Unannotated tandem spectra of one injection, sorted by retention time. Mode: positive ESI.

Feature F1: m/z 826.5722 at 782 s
811.6570=0.298
811.6732=0.149
826.5661=1.000
826.5782=0.804

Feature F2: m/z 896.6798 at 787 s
838.6214=0.429
896.6702=1.000
896.6829=0.665

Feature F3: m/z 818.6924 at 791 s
760.6156=0.699
760.6351=1.000
760.6468=0.756
760.6584=0.523
818.6958=0.937

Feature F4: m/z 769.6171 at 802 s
132.1379=0.081
628.5919=0.163
769.6124=0.910
769.6202=1.000

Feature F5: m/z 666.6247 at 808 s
221.0822=0.052
311.2846=0.052
604.7772=0.052
604.8571=0.052
605.0760=0.052
607.1352=0.052
622.9377=0.052
634.6506=0.052
650.2068=0.052
664.5665=0.052
666.6187=0.366
666.6333=1.000

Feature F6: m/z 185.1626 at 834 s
84.0814=0.446
126.0957=0.337
144.0535=0.217
167.9678=0.217
170.0968=0.217
185.1598=0.663
185.1637=1.000

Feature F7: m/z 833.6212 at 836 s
330.2791=0.054
814.6787=0.108
814.6989=0.168
833.6124=0.616
833.6246=1.000

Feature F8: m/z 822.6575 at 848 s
788.6644=0.282
809.6371=0.490
809.6532=0.446
809.6613=0.490
809.6693=0.289
810.6465=0.238
822.6503=0.839
822.6625=1.000

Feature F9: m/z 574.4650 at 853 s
55.0230=0.024
59.0624=0.146
59.0678=0.146
572.6782=0.048
574.4615=1.000
574.4717=0.676

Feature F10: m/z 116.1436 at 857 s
72.0822=0.006
74.0982=0.132
116.1429=1.000

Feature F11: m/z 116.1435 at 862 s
72.0834=0.005
74.0982=0.129
116.1444=1.000

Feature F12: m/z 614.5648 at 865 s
313.2746=0.399
341.3032=0.333
579.5217=0.804
579.5285=1.000
579.5421=0.601
579.5490=0.666
579.5591=0.333
614.5624=0.751

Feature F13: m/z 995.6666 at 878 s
837.6500=0.036
935.6509=0.128
935.6639=0.110
935.6725=0.110
995.6671=1.000

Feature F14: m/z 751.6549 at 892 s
751.4715=0.128
751.4870=0.169
751.5024=0.169
751.5102=0.252
751.5219=0.169
751.5450=0.211
751.5528=0.211
751.5645=0.211
751.5877=0.169
751.6264=0.517
751.6342=1.000
751.6458=0.521
751.6535=0.616
751.6652=0.508
751.6768=0.380
751.6845=0.211
751.7310=0.128
751.7891=0.083

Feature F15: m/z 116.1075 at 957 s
72.0810=0.046
74.0981=1.000

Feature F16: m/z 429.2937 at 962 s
59.0611=0.103
371.1642=0.103
429.2884=1.000
429.2943=0.474

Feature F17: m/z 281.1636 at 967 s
149.0200=0.223
149.0234=0.277
150.0220=0.332
150.0255=0.446
150.0307=0.446
151.0240=0.332
151.0274=0.332
151.0309=0.386
205.0805=0.168
206.0914=0.223
207.0865=0.332
207.0926=0.332
207.0987=0.332
281.1601=0.500
281.1648=1.000

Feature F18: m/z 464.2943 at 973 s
429.0919=0.227
447.1038=0.487
447.1097=0.655
447.1157=1.000
447.1247=0.689
464.2888=0.428
464.2949=0.571

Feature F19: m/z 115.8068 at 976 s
72.0798=0.045
72.0846=0.045
74.0982=1.000

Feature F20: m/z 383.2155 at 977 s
301.1380=1.000
301.1429=0.639
301.2017=0.122
383.2204=0.200

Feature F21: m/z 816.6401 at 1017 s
816.5022=0.147
816.5749=0.196
816.5991=0.353
816.6152=1.000
816.6234=0.804
816.6314=1.000
816.6395=0.755
816.6475=0.755
816.6597=0.451
816.6677=0.647
816.7000=0.353
816.7283=0.196
816.8535=0.098
816.9302=0.196

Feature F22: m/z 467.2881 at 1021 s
183.0219=0.282
409.2378=0.239
467.2924=1.000

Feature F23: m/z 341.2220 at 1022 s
59.0633=0.488
179.0242=1.000
237.0861=0.488
239.0853=0.488

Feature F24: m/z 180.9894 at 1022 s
122.9720=0.866
122.9751=0.866
139.9936=1.000
139.9986=1.000
140.0036=0.500
163.9668=0.500
163.9975=0.378

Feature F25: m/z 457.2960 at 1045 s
59.0645=0.308
440.2680=0.150
457.2952=0.843
457.3013=1.000

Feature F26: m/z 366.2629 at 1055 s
77.9773=0.040
87.8642=0.040
87.9914=0.040
88.1107=1.000
88.1133=0.834
366.2580=0.667
366.2661=0.928

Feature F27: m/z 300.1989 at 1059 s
133.0863=0.152
177.1028=0.098
242.0456=0.152
283.1722=1.000
283.1769=0.799
283.1817=0.652
300.1968=0.652
300.2017=0.701

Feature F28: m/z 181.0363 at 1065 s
122.9701=0.333
122.9732=0.667
139.9949=0.911
150.9869=0.252
163.9935=0.333
181.0352=1.000

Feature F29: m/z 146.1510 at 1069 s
58.0717=0.052
59.0512=0.052
62.9898=0.052
70.0406=0.052
72.0832=0.052
86.0972=0.052
87.0411=0.052
90.0523=0.052
100.1074=0.052
100.1243=0.052
103.0937=0.052
104.1047=0.052
104.1249=0.052
104.9932=0.052
117.9555=0.052
128.1454=0.052
128.1534=0.052
146.1515=1.000

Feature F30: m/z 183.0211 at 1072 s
124.9684=0.323
124.9715=0.441
141.9615=0.147
141.9952=0.530
165.9594=0.118
165.9921=0.205
165.9976=0.265
183.0202=1.000

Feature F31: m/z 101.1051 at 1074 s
55.0576=0.037
56.0157=0.037
58.0741=0.037
59.0526=0.037
59.0646=0.227
59.0798=0.037
59.0852=0.037
60.0470=0.037
101.1040=0.535
101.1068=1.000

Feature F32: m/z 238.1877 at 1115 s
84.0800=0.577
84.0839=1.000
179.1227=0.385
196.1101=0.577
196.1438=0.577
196.9103=0.769
221.1452=0.385

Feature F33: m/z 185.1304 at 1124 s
58.0836=0.322
84.0785=0.645
84.0849=1.000
108.0804=0.645
125.0139=0.645
144.0343=0.645

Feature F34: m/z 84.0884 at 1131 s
83.0658=0.043
84.0137=0.043
84.0448=0.043
84.0564=0.135
84.0668=0.183
84.0797=1.000
84.0823=0.735
84.0849=0.831

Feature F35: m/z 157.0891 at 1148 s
97.9897=0.875
98.9754=0.875
157.0928=1.000

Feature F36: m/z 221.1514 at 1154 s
62.9821=0.588
62.9911=0.588
133.0865=0.412
137.0817=0.412
138.9690=0.412
159.1181=0.412
161.0936=0.412
163.0741=0.412
179.9782=0.412
203.1102=0.412
221.1554=1.000

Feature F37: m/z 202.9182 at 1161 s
101.0074=0.270
101.0116=0.378
127.0748=0.324
128.9515=0.487
143.0173=0.324
143.0292=0.270
143.0495=0.378
143.0528=0.595
143.0562=0.432
202.9152=0.541
202.9213=1.000

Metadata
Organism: Homo sapiens
Preparation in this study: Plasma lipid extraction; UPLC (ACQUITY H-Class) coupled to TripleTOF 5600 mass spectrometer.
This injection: material: plasma
Project: Comparable plasma lipid changes in patients with high-grade cervical intraepithelial neoplasia and patients with cervical cancer
